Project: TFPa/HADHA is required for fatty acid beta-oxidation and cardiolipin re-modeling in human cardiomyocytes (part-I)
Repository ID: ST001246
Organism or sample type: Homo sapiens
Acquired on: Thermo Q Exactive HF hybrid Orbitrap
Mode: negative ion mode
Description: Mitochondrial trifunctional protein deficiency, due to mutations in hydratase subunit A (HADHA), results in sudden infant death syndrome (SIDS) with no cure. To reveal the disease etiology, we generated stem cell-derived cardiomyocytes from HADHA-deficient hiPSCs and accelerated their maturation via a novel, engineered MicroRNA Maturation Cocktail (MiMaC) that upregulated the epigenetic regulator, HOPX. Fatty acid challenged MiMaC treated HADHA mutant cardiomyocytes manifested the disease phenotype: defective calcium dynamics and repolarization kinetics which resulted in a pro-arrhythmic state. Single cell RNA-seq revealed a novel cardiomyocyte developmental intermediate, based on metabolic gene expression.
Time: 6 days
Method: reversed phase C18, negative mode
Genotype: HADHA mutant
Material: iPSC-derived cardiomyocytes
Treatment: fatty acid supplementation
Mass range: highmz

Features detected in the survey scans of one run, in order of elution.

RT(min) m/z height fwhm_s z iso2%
6.12 1470.0899 3.8e4 5 - -
6.12 1542.0772 1.5e4 1 - -
6.12 1517.1768 9.1e4 2 1 14
6.12 1622.1733 3.3e4 3 - -
6.12 1480.1203 3.0e4 4 1 -
6.12 1617.1408 2.7e4 3 1 -
6.12 1599.1650 2.5e4 4 - -
6.12 1536.0931 4.9e4 5 - -
6.13 1435.0941 1.7e4 4 1 -
6.13 1550.1934 7.9e4 3 1 51
6.13 1544.0952 4.8e4 6 1 -
6.13 1623.1790 3.6e4 3 - -
6.13 1648.1897 3.2e4 3 1 -
6.13 1641.1874 3.1e4 3 - -
6.13 1578.0675 3.0e4 3 1 102
6.13 1576.0811 2.5e4 2 1 -
6.13 1505.1119 2.4e4 6 - -
6.13 1568.0903 2.3e4 2 1 102
6.13 1482.1192 2.2e4 3 - -
6.13 1632.2041 1.8e4 3 1 -
6.14 1613.0773 1.9e4 1 - -
6.14 1584.0912 1.8e4 5 1 -
6.14 1607.0903 1.8e4 3 - -
6.15 1602.1034 5.7e4 5 1 91
6.15 1334.0993 3.6e4 4 1 -
6.15 1563.2253 3.2e4 3 1 37
6.15 1610.1040 2.6e4 3 1 -
6.15 1642.1976 1.9e4 3 - -
6.15 1483.1004 1.8e4 3 - -
6.15 1596.0866 8.0e4 5 1 45
6.15 1468.1152 7.0e4 4 1 -
6.15 1503.1310 4.6e4 3 1 -
6.15 1555.2182 4.3e4 4 1 47
6.15 1576.2052 3.4e4 4 1 48
6.15 1280.0873 3.0e4 3 - -
6.15 1581.0858 3.0e4 5 - -
6.15 1583.0857 2.9e4 3 - -
6.15 1671.0903 2.4e4 2 - -
6.15 1678.0910 2.3e4 4 1 48
6.15 1617.1815 1.9e4 2 - -
6.16 1315.1135 1.7e4 3 - -
6.17 1461.1074 6.2e4 3 - -
6.17 1281.0864 2.1e4 4 1 -
6.18 1460.1070 7.6e4 3 - -
6.18 1510.1962 5.1e4 3 1 -
6.18 1399.0924 4.1e4 5 1 76
6.18 1570.2064 3.1e4 3 - -
6.18 1462.1136 3.1e4 3 1 -
6.18 1505.1954 3.0e4 5 - -
6.18 1498.3483 2.7e4 2 1 -
6.18 1591.1748 2.6e4 4 - -
6.18 1582.0821 1.7e4 5 - -
6.18 1537.1334 5.5e4 4 - -
6.18 1588.0823 5.4e4 5 1 -
6.18 1391.0910 5.2e4 4 1 49
6.18 1595.1063 3.7e4 6 - -
6.18 1496.1126 3.5e4 4 - -
6.18 1503.1904 2.8e4 1 - -
6.18 1294.1037 2.7e4 3 1 25
6.18 1490.3379 2.7e4 4 1 -
6.18 1348.1133 2.5e4 2 1 -
6.18 1486.1170 2.5e4 4 - -
6.18 1499.3058 2.4e4 4 - -
6.18 1279.9953 1.7e4 2 - -
6.18 1243.8692 1.6e4 3 - -
6.19 1339.8634 6.9e4 5 1 -
6.19 1302.1081 1.9e4 2 1 -
6.20 1584.1959 5.7e4 3 1 48
6.20 1594.0990 4.7e4 6 - -
6.20 1543.1328 3.1e4 2 - -
6.21 1463.8617 9.0e4 4 1 38
6.21 1536.1302 5.7e4 4 - -
6.21 1477.8756 4.8e4 5 1 44
6.21 1569.2217 2.6e4 3 - -
6.21 1622.1059 2.2e4 3 1 71
6.21 1670.0925 2.0e4 2 - -
6.21 1553.2242 2.0e4 5 - -
6.21 1579.0651 1.9e4 2 - -
6.21 1511.1167 1.6e4 3 - -
6.22 1403.8386 6.2e4 3 1 34
6.22 1592.1993 5.6e4 4 1 -
6.22 1543.2133 5.3e4 3 1 57
6.22 1563.1470 3.5e4 2 - -
6.22 1564.1295 3.2e4 3 - -
6.22 1469.8209 1.8e4 3 - -
6.22 1350.8189 1.7e4 3 - -
6.22 1417.8556 7.3e4 3 1 41
6.22 1449.8461 3.8e4 3 1 -
6.22 1628.1184 3.6e4 2 1 -
6.22 1606.0832 3.4e4 4 - -
6.22 1600.1692 2.4e4 3 1 -
6.22 1618.2124 1.8e4 2 - -
6.23 1636.1183 1.9e4 3 - -
6.23 1587.1223 1.7e4 2 1 -
6.23 1437.8462 7.0e4 3 1 40
6.23 1575.2497 6.5e4 2 1 -
6.23 1391.8395 6.1e4 3 1 35
6.23 1451.8587 4.9e4 3 1 58
6.23 1630.1061 4.1e4 3 - -
6.23 1378.8268 3.8e4 3 1 17
6.23 1632.1018 3.0e4 3 - -
6.23 1423.8258 2.8e4 3 1 35
6.23 1607.0879 2.4e4 4 1 -
6.23 1565.1292 2.3e4 4 - -
6.23 1553.1405 2.0e4 3 - -
6.23 1331.8165 1.9e4 2 - -
6.23 1425.1156 1.8e4 3 1 -
6.24 1580.1440 1.0e5 3 1 -
6.24 1583.2484 4.4e4 3 1 -
6.24 1394.8158 1.9e4 3 - -
6.24 1427.8155 1.8e4 2 1 83
6.24 1660.2419 1.6e4 3 - -
6.25 1610.2736 7.7e4 3 1 14
6.25 1609.2683 6.9e4 4 - -
6.25 1584.2650 3.6e4 1 - -
6.25 1601.2665 2.6e4 3 1 -
6.25 1692.2792 1.6e4 2 - -
6.26 1211.7501 2.6e4 4 1 -
6.26 1361.8687 2.3e4 6 1 50
6.27 1585.2665 3.1e4 4 1 46
6.29 1569.2064 1.5e4 2 1 -
6.30 1633.0855 1.6e4 5 - -
6.30 1575.1520 8.9e4 3 - -
6.30 1596.1283 5.9e4 4 1 -
6.30 1590.0983 2.7e4 5 - -
6.30 1542.1747 2.6e4 5 - -
6.30 1664.1352 2.6e4 4 - -
6.30 1666.1237 2.5e4 4 - -
6.30 1620.1224 2.0e4 3 - -
6.30 1658.1081 1.8e4 5 - -
6.30 1654.0948 1.6e4 2 1 -
6.31 1656.1244 2.5e4 4 1 -
6.31 1621.1379 2.1e4 4 - -
6.32 1546.1185 1.1e5 5 1 107
6.32 1572.1334 1.1e5 5 1 -
6.32 1576.1695 7.1e4 4 - -
6.32 1640.1073 5.9e4 4 1 44
6.32 1577.1942 5.2e4 4 1 -
6.32 1520.1010 4.1e4 3 1 -
6.32 1665.1261 3.0e4 4 - -
6.32 1662.1414 2.8e4 4 1 -
6.32 1618.1173 2.7e4 4 1 -
6.32 1511.1561 2.3e4 6 - -
6.32 1592.1082 2.0e4 4 1 -
6.32 1426.1178 2.0e4 4 1 33
6.32 1632.1957 1.9e4 2 1 -
6.32 1635.1902 1.6e4 4 - -
6.32 1498.1242 7.7e4 4 1 -
6.32 1570.1129 5.1e4 4 1 -
6.32 1616.1046 3.4e4 5 - -
6.32 1599.1576 3.1e4 4 - -
6.32 1652.0875 1.6e4 4 1 -
6.32 1705.1108 1.5e4 4 1 -
6.32 1655.1314 1.5e4 1 - -
6.33 1594.1159 2.5e4 3 - -
6.33 1564.0930 1.5e4 7 - -
6.33 1638.1107 5.9e4 4 1 -
6.33 1562.1767 4.3e4 3 1 -
6.33 1630.1075 4.2e4 4 - -
6.33 1634.2056 1.7e4 4 - -
6.33 1718.1211 1.6e4 4 - -
6.33 1531.1205 1.0e5 4 - -
6.33 1510.1458 7.5e4 4 - -
6.33 1399.0974 4.4e4 3 1 -
6.33 1622.1157 2.8e4 4 1 -
6.33 1540.1596 2.5e4 5 - -
6.33 1606.1928 2.5e4 4 - -
6.33 1589.0759 2.5e4 4 - -
6.33 1425.1161 2.1e4 4 - -
6.33 1704.1098 1.8e4 3 - -
6.33 1712.1085 1.7e4 4 - -
6.34 1607.1814 2.4e4 4 - -
6.34 1595.1192 2.3e4 3 - -
6.34 1261.8513 1.7e4 4 - -
6.34 1612.0844 7.1e4 4 1 97
6.34 1636.1222 6.4e4 4 1 -
6.34 1610.1010 5.1e4 3 1 -
6.34 1617.1152 4.3e4 4 - -
6.34 1631.1081 3.9e4 4 - -
6.34 1586.0655 3.7e4 4 1 101
6.34 1591.1012 3.6e4 5 - -
6.34 1604.0876 3.2e4 4 1 -
6.34 1512.1416 2.7e4 5 1 -
6.34 1538.1549 2.7e4 5 - -
6.34 1401.1073 2.2e4 3 - -
6.34 1713.1155 1.9e4 4 1 -
6.34 1544.0970 1.6e4 5 1 -
6.34 1514.1810 1.6e4 5 1 -
6.34 1321.8683 1.5e4 3 1 -
6.35 1583.1592 7.4e4 5 1 57
6.35 1291.8631 5.7e4 4 - -
6.35 1912.3543 4.4e4 3 1 75
6.35 1608.1890 4.3e4 4 1 -
6.35 1518.1905 2.7e4 4 1 -
6.35 1568.1489 2.4e4 3 - -
6.35 1569.1165 2.3e4 3 - -
6.35 1740.2874 1.6e4 3 1 56
6.35 1654.1538 1.5e4 3 - -
6.35 1888.3457 8.5e4 3 1 -
6.35 1618.2200 7.2e4 3 1 -
6.37 1620.2317 3.7e4 3 - -
6.37 1886.3394 1.1e5 3 1 -
6.37 1292.8667 4.2e4 5 - -
6.37 1674.2045 3.7e4 3 1 -
6.37 1521.1407 2.9e4 2 - -
6.37 1542.1119 2.8e4 4 1 -
6.37 1569.1644 2.1e4 2 - -
6.37 1968.3376 1.8e4 3 1 -
6.37 1646.2703 1.6e4 3 1 -
6.37 1652.1768 1.6e4 2 - -
6.37 1700.2222 1.6e4 3 1 74
6.37 1714.2670 1.5e4 3 1 -
6.37 1676.2085 3.0e4 3 1 67
6.37 1860.3268 2.8e4 2 1 76
6.37 1216.7858 2.6e4 7 - -
6.37 1650.1676 2.3e4 3 1 -
6.37 1293.8698 1.8e4 4 - -
6.39 1274.7987 8.8e4 3 1 26
6.39 1260.7824 6.2e4 4 1 28
6.39 1214.7775 5.1e4 3 1 -
6.39 1248.7820 4.6e4 4 - -
6.39 1336.1341 4.5e4 3 1 -
6.39 1362.1497 3.1e4 3 - -
6.39 1610.2152 2.9e4 5 - -
6.39 1637.2362 1.9e4 3 1 -
6.39 1331.1367 1.9e4 2 1 51
6.39 1250.7515 1.8e4 3 1 84
6.39 1296.7794 1.7e4 3 1 35
6.39 1478.0936 4.9e4 3 1 -
6.40 1457.1115 7.0e4 6 - -
6.40 1335.1306 5.3e4 3 - -
6.40 1544.2046 4.3e4 3 1 19
6.40 1361.1466 3.5e4 3 - -
6.40 1611.2180 2.5e4 3 - -
6.40 1636.2341 2.0e4 3 - -
6.40 1904.3525 1.8e4 3 1 61
6.40 1450.1597 3.7e4 2 1 45
6.40 1249.7858 2.8e4 4 - -
6.40 1624.1927 1.7e4 2 1 102
6.40 1363.1528 1.5e4 3 1 -
6.40 1234.7664 2.8e4 4 1 35
6.41 1542.1924 5.7e4 3 1 -
6.41 1627.1860 1.6e4 3 1 -
6.41 1492.0918 1.5e4 4 - -
6.41 1811.3137 2.3e4 3 1 -
6.42 1474.1233 6.0e4 3 1 -
6.42 1497.1063 4.8e4 3 - -
6.42 1837.3281 4.2e4 4 1 32
6.42 1568.2079 4.1e4 3 1 -
6.42 1810.3106 1.9e4 3 - -
6.42 1476.1834 4.7e4 3 - -
6.42 1863.3429 2.0e4 3 1 -
6.42 1570.2162 2.6e4 2 - -
6.43 1293.1201 1.1e5 3 1 38
6.43 1428.0786 9.5e4 3 1 44
6.43 1496.1022 4.9e4 3 - -
6.43 1337.8677 3.9e4 4 1 -
6.43 1836.3251 3.8e4 3 - -
6.43 1397.8909 1.9e4 4 - -
6.43 1523.1230 6.9e4 5 - -
6.43 1477.1824 4.5e4 3 1 17
6.44 1517.0807 2.3e4 3 - -
6.44 1311.8526 2.2e4 4 - -
6.44 1581.0765 1.9e4 5 - -
6.44 1512.0545 3.7e4 3 1 95
6.44 1505.1115 3.7e4 6 - -
6.44 1536.0826 3.2e4 3 1 -
6.44 1373.8424 2.0e4 4 1 70
6.44 1494.0925 1.8e4 3 1 -
6.45 1618.1214 1.8e4 2 1 -
6.45 1532.1418 7.1e4 4 1 -
6.45 1502.1980 6.2e4 2 - -
6.45 1585.2012 2.1e4 4 - -
6.45 1312.8574 1.7e4 4 - -
6.45 1529.1933 1.5e4 2 - -
6.47 1500.1385 1.1e5 5 1 -
6.47 1562.1098 9.9e4 3 1 85
6.47 1538.0687 9.2e4 3 1 91
6.47 1522.1192 8.1e4 5 - -
6.47 1503.1990 6.6e4 4 1 15
6.47 1543.1014 5.5e4 3 1 50
6.47 1504.1066 3.7e4 6 - -
6.47 1590.1090 3.0e4 5 1 102
6.47 1570.1155 2.6e4 4 1 -
6.47 1638.0948 2.2e4 3 1 68
6.47 1644.1101 2.0e4 4 1 -
6.47 1578.0763 1.9e4 4 1 98
6.47 1463.1383 1.7e4 5 1 45
6.47 1238.8500 1.6e4 3 1 33
6.47 1486.1495 1.1e5 4 1 32
6.47 1518.1179 6.7e4 4 - -
6.47 1520.1161 5.7e4 4 1 -
6.47 1531.1306 3.3e4 5 - -
6.47 1556.0996 2.8e4 2 1 50
6.47 1602.0848 2.2e4 3 1 96
6.47 1297.8691 2.0e4 2 1 36
6.47 1648.0782 1.5e4 4 1 77
6.48 1462.1403 6.8e4 4 - -
6.48 1496.1497 8.4e4 3 1 49
6.48 1519.1233 5.8e4 4 - -
6.48 1606.0930 4.9e4 3 1 92
6.48 1237.8466 2.0e4 4 - -
6.48 1646.1043 1.9e4 3 1 -
6.48 1579.1838 1.8e4 3 - -
6.49 1630.1362 6.6e4 3 1 89
6.49 1611.1260 3.8e4 3 1 49
6.49 1589.1299 2.9e4 3 - -
6.49 1706.1200 1.6e4 3 1 55
6.49 1534.1536 6.1e4 6 1 47
6.49 1530.1375 5.0e4 3 - -
6.49 1624.1222 2.9e4 2 1 49
6.49 1675.1319 1.7e4 2 1 67
6.49 1656.1438 1.6e4 3 1 -
6.50 1588.1320 3.7e4 4 - -
6.50 1598.1549 2.7e4 3 - -
6.50 1556.1354 2.6e4 2 - -
6.50 1574.1532 7.9e4 3 1 -
6.50 1435.1263 7.4e4 6 1 14
6.50 1700.2856 7.1e4 3 1 66
6.50 1769.3187 4.7e4 2 - -
6.50 1586.1466 3.2e4 3 1 -
6.50 1565.1833 3.2e4 2 1 -
6.50 1698.1565 2.6e4 3 1 68
6.50 1674.1266 2.3e4 3 - -
6.50 1349.8673 2.2e4 4 1 45
6.50 1359.8249 2.0e4 2 1 72
6.51 1502.1543 7.2e4 2 1 -
6.51 1602.2027 4.6e4 4 1 49
6.51 1383.8729 2.6e4 5 1 -
6.51 1674.2613 2.0e4 3 1 57
6.52 1323.8514 5.5e4 4 1 37
6.52 1600.1783 2.7e4 3 - -
6.52 1705.2414 1.6e4 2 1 -
6.52 1694.2542 4.7e4 2 1 29
6.52 1667.2233 4.0e4 3 1 77
6.52 1627.2259 2.3e4 3 - -
6.52 1760.2507 1.8e4 2 1 40
6.52 1678.2526 5.1e4 3 - -
6.53 1693.2663 8.5e4 2 - -
6.53 1579.2579 4.6e4 3 1 60
6.53 1631.2466 2.5e4 3 1 -
6.53 1759.2514 1.9e4 3 - -
6.53 1591.2532 7.7e4 4 1 69
6.53 1677.2492 5.1e4 3 - -
6.53 1626.2689 5.0e4 3 - -
6.53 1601.2091 3.9e4 4 - -
6.53 1617.2681 3.5e4 3 1 60
6.53 1559.2461 3.2e4 5 - -
6.53 1679.2544 2.8e4 3 1 -
6.53 1447.1389 2.8e4 3 1 70
6.53 1651.2495 2.3e4 8 - -
6.53 1563.2236 2.1e4 5 1 -
6.53 1653.2393 2.1e4 8 1 54
6.53 1606.2654 1.7e4 2 1 -
6.53 1629.2383 1.7e4 6 1 -
6.53 1227.8760 1.5e4 4 1 51
6.54 1293.1195 7.5e4 2 1 42
6.54 1361.1459 7.3e4 2 1 38
6.54 1375.0964 5.1e4 6 1 55
6.54 1530.2341 5.1e4 3 1 76
6.54 1364.1472 4.7e4 1 1 30
6.54 1489.1865 4.6e4 3 1 -
6.54 1296.1230 4.5e4 2 1 27
6.54 1443.1242 4.5e4 2 1 61
6.54 1598.2500 4.4e4 3 1 81
6.54 1834.3597 4.2e4 4 - -
6.54 1566.2411 3.1e4 5 - -
6.54 1843.4252 2.5e4 2 1 78
6.54 1341.9631 2.3e4 2 1 59
6.54 1561.2343 2.1e4 4 - -
6.54 1699.3621 1.8e4 5 - -
6.54 1295.9017 1.7e4 4 - -
6.54 1409.9896 1.7e4 2 1 -
6.54 1252.9030 1.6e4 3 1 83
6.54 1786.3408 1.6e4 5 - -
6.55 1515.2237 1.1e5 5 1 -
6.55 1738.3415 6.5e4 4 1 -
6.55 1355.8776 6.4e4 4 - -
6.55 1835.3627 4.6e4 5 - -
6.55 1706.3555 4.2e4 4 - -
6.55 1491.2038 4.0e4 3 - -
6.55 1677.8641 3.6e4 3 - -
6.55 1821.3457 3.5e4 5 1 -
6.55 1708.3552 3.4e4 4 - -
6.55 1553.2739 3.0e4 4 - -
6.55 1757.3415 2.8e4 5 - -
6.55 1674.8430 2.2e4 4 - -
6.55 1837.3507 1.7e4 6 - -
6.55 1296.9040 1.5e4 3 - -
6.55 1540.2652 6.0e4 4 - -
6.55 1320.1380 3.5e4 4 1 -
6.55 1415.8996 3.5e4 4 1 43
6.55 1684.8713 2.6e4 3 - -
6.55 1357.8832 2.3e4 4 1 -
6.55 1784.3416 2.2e4 3 1 -
6.55 1626.3663 2.1e4 3 - -
6.55 1679.3697 2.1e4 3 - -
6.55 1848.3743 2.0e4 4 1 -
6.55 1670.8543 1.6e4 4 - -
6.55 1613.7862 1.6e4 4 - -
